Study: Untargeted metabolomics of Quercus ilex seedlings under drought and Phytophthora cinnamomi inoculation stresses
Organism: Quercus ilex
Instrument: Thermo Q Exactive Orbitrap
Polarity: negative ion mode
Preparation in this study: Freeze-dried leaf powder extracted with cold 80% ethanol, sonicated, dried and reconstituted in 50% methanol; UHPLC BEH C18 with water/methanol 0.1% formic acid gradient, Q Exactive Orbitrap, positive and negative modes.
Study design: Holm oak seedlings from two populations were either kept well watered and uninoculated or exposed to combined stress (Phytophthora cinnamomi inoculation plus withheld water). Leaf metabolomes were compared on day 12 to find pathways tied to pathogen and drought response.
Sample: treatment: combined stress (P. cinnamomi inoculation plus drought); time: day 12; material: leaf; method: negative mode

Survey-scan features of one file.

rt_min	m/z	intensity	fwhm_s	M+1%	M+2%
10.59	566.346	5.8e6	2	27	6
10.59	101.934	4.0e6	3	-	-
10.59	91.004	3.7e6	8	-	-
10.59	112.982	3.5e6	3	-	-
10.59	634.333	1.1e6	2	34	-
10.59	99.926	1.2e6	6	-	-
10.60	608.318	2.6e6	2	26	7
10.60	248.080	2.1e6	38	-	-
10.60	587.357	1.6e6	2	36	-
10.60	519.369	1.4e6	2	36	-
10.60	676.305	1.1e6	2	35	-
10.60	478.294	1.1e6	2	27	-
10.61	505.302	1.7e6	2	30	-
10.61	452.278	2.8e6	2	24	-
10.61	421.226	2.5e6	3	19	-
10.62	339.200	4.5e6	17	23	5
10.63	501.359	4.9e6	2	36	-
10.63	523.340	6.5e6	2	36	6
10.63	397.226	5.5e6	3	19	4
10.63	101.934	3.9e6	3	-	-
10.63	591.328	2.8e6	2	34	7
10.63	659.315	1.1e6	2	31	-
10.65	563.343	3.3e6	2	32	8
10.66	537.328	3.1e6	2	35	-
10.66	463.343	8.6e5	2	29	-
10.68	566.346	6.4e6	2	29	6
10.68	112.982	3.5e6	3	-	-
10.68	463.291	1.6e6	4	26	-
10.68	634.333	1.3e6	2	31	-
10.68	277.217	8.9e5	3	18	-
10.68	101.934	4.1e6	3	8	-
10.68	112.981	3.8e6	4	-	-
10.69	478.294	8.9e5	2	21	-
10.69	441.253	3.0e6	3	20	-
10.69	271.228	1.4e6	2	16	-
10.69	99.926	1.1e6	9	-	-
10.70	101.934	4.0e6	2	-	-
10.72	563.343	2.3e6	2	35	-
10.72	523.340	1.5e6	4	35	-
10.72	591.328	9.7e5	4	41	-
10.73	455.353	1.1e6	3	36	-
10.74	485.279	1.7e6	3	24	-
10.75	112.982	3.4e6	5	-	-
10.81	110.976	5.5e6	9	-	-
10.81	112.982	3.5e6	6	-	-
10.84	112.982	3.4e6	5	-	-
10.84	393.172	2.2e6	8	21	-
10.84	327.180	1.0e6	8	-	-
10.84	461.159	9.4e5	8	23	-
10.84	579.284	7.9e5	3	36	-
10.85	101.934	4.1e6	1	-	-
10.87	266.919	1.3e6	35	15	-
10.88	481.257	7.3e6	3	25	4
10.88	549.244	1.1e6	3	26	-
10.89	110.976	5.0e6	9	-	-
10.89	361.166	1.7e6	3	15	-
10.90	101.934	4.1e6	4	-	-
10.93	455.250	1.3e6	3	30	-
10.93	112.982	2.8e6	3	-	-
10.94	101.934	4.1e6	2	-	-
10.94	144.923	4.6e6	46	-	-
10.95	99.926	1.2e6	111	-	-
10.95	91.004	3.7e6	140	-	-
10.97	112.982	3.0e6	1	-	-
10.97	507.272	2.1e6	3	26	5
10.99	112.981	2.8e6	6	-	-
10.99	112.982	2.8e6	2	-	-
10.99	101.934	4.1e6	4	-	-
11.04	669.579	2.4e6	2	46	14
11.04	755.524	1.7e6	2	51	21
11.05	737.566	2.4e6	2	50	12
11.05	112.982	2.7e6	4	-	-
11.05	328.903	1.0e6	7	-	-
11.06	154.974	1.1e6	22	-	-
11.06	549.244	1.3e6	3	25	-
11.07	353.215	1.7e6	16	23	-
11.07	101.934	3.9e6	3	-	-
11.08	110.976	4.3e6	1	-	-
11.08	555.284	3.0e6	3	30	6
11.09	377.273	6.2e6	4	21	3
11.10	110.976	4.4e6	7	-	-
11.11	459.327	1.4e6	2	35	-
11.13	112.982	2.7e6	9	-	-
11.13	101.934	3.9e6	2	-	-
11.14	483.272	1.6e6	3	29	-
11.22	112.982	2.9e6	11	-	-
11.25	110.976	4.0e6	3	-	-
11.25	101.934	3.8e6	7	-	-
11.25	555.284	3.2e6	4	28	7
11.26	391.288	2.8e6	13	24	-
11.28	110.976	4.0e6	7	-	-
11.29	112.982	2.5e6	8	-	-
11.30	571.289	1.8e6	4	28	7
11.32	339.200	6.7e6	8	21	4
11.32	101.934	3.5e6	2	-	-
11.32	337.205	3.3e6	5	20	-
11.33	478.294	8.0e5	4	26	-
11.34	101.934	3.7e6	3	-	-
11.36	78.959	2.3e6	76	-	-
11.37	483.273	1.6e6	4	25	-
11.39	101.934	3.4e6	5	-	-
11.40	110.976	3.8e6	1	-	-
11.40	112.982	2.5e6	10	-	-
11.41	112.982	2.5e6	9	-	-
11.42	505.333	1.4e6	3	40	-
11.42	573.320	1.2e6	3	42	-
11.43	362.941	2.0e6	145	-	-
11.44	110.976	3.9e6	4	-	-
11.47	101.934	3.5e6	3	-	-
11.48	581.300	8.3e5	5	28	-
11.52	459.327	9.2e5	3	33	-
11.52	112.982	2.5e6	11	-	-
11.55	110.976	3.8e6	7	-	-
11.56	101.934	3.5e6	3	-	-
11.58	577.276	1.7e6	4	-	-
11.58	381.231	1.5e6	5	22	-
11.60	110.976	3.8e6	2	-	-
11.60	101.934	3.4e6	3	-	-
11.62	449.312	1.2e6	3	29	-
11.64	112.982	2.4e6	8	-	-
11.65	718.855	1.5e6	118	-	-
11.65	110.976	3.8e6	3	-	-
11.66	101.934	3.0e6	1	-	-
11.68	158.978	5.2e6	69	-	-
11.69	110.976	3.8e6	3	-	-
11.71	101.934	3.4e6	3	-	-
11.72	514.893	4.4e6	145	-	-
11.72	650.868	2.1e6	139	-	-
11.73	78.959	3.0e6	25	-	-
11.74	110.976	3.6e6	2	-	-
11.76	582.880	3.5e6	141	-	-
11.76	425.258	8.4e5	6	25	-
11.76	112.982	2.5e6	6	-	-
11.77	378.918	7.6e6	153	-	-
11.77	110.976	4.0e6	3	-	-
11.77	452.923	7.6e6	143	-	-
11.77	656.885	1.9e6	135	-	-
11.77	430.928	8.3e5	142	-	-
11.79	113.989	7.2e6	27	-	-
11.79	112.982	2.4e6	8	-	-
11.79	520.910	4.9e6	142	-	-
11.82	110.976	3.8e6	3	-	-
11.82	112.982	2.4e6	4	-	-
11.83	385.939	8.9e5	147	-	-
11.84	588.897	3.5e6	142	-	-
11.85	489.278	7.7e5	6	32	-
11.86	110.976	4.1e6	2	-	-
11.87	101.934	3.1e6	7	-	-
11.88	721.571	1.3e6	2	36	9
11.88	653.584	1.1e6	2	37	-
11.89	110.976	4.0e6	3	-	-
11.93	112.981	2.5e6	13	-	-
11.94	110.976	4.1e6	3	-	-
11.98	158.978	6.2e6	16	-	-
11.98	491.359	3.6e6	5	37	-
11.98	473.283	8.8e5	6	37	-
11.99	559.347	1.2e6	4	-	-
11.99	724.872	1.1e6	135	-	-
12.01	78.959	3.3e6	15	-	-
12.05	446.906	5.2e6	150	-	-
12.06	112.982	2.7e6	6	-	-
12.09	110.976	4.4e6	9	-	-
12.11	78.959	3.6e6	9	-	-
12.14	786.843	8.8e5	117	-	-
12.14	112.982	2.8e6	5	-	-
12.16	519.405	3.4e6	2	42	10
12.16	473.400	1.9e6	2	41	-
12.16	587.393	1.0e6	3	36	-
12.17	321.210	1.5e6	7	15	-
12.18	110.976	4.7e6	3	-	-
12.20	112.982	2.6e6	5	-	-
12.23	110.976	4.6e6	3	-	-
12.23	112.982	2.8e6	9	-	-
12.30	110.976	4.6e6	4	-	-
12.32	78.959	3.7e6	12	-	-
12.32	112.982	2.9e6	7	-	-
12.43	78.959	3.8e6	6	-	-
12.43	112.982	2.9e6	3	-	-
12.47	110.976	5.1e6	13	-	-
12.49	112.982	2.8e6	10	-	-
12.50	78.959	4.0e6	3	-	-
12.55	78.959	3.9e6	2	-	-
12.55	112.982	3.0e6	10	-	-
12.55	616.845	1.0e6	84	-	-
12.57	110.976	5.2e6	3	-	-
12.59	678.815	1.1e6	88	-	-
12.60	110.976	5.4e6	2	-	-
12.64	113.554	7.8e5	3	-	-
12.64	112.421	7.8e5	2	-	-
12.64	78.959	4.2e6	7	-	-
12.64	112.982	3.0e6	8	-	-
12.65	110.976	6.0e6	3	-	-
12.65	464.854	9.5e5	75	-	-
12.65	113.556	7.8e5	8	-	-
12.65	458.889	4.0e6	107	8	-
12.68	110.976	5.7e6	3	-	-
12.69	112.419	8.0e5	9	-	-
12.69	113.555	7.8e5	1	-	-
12.70	112.982	3.1e6	7	-	-
12.70	294.953	1.8e6	163	19	-
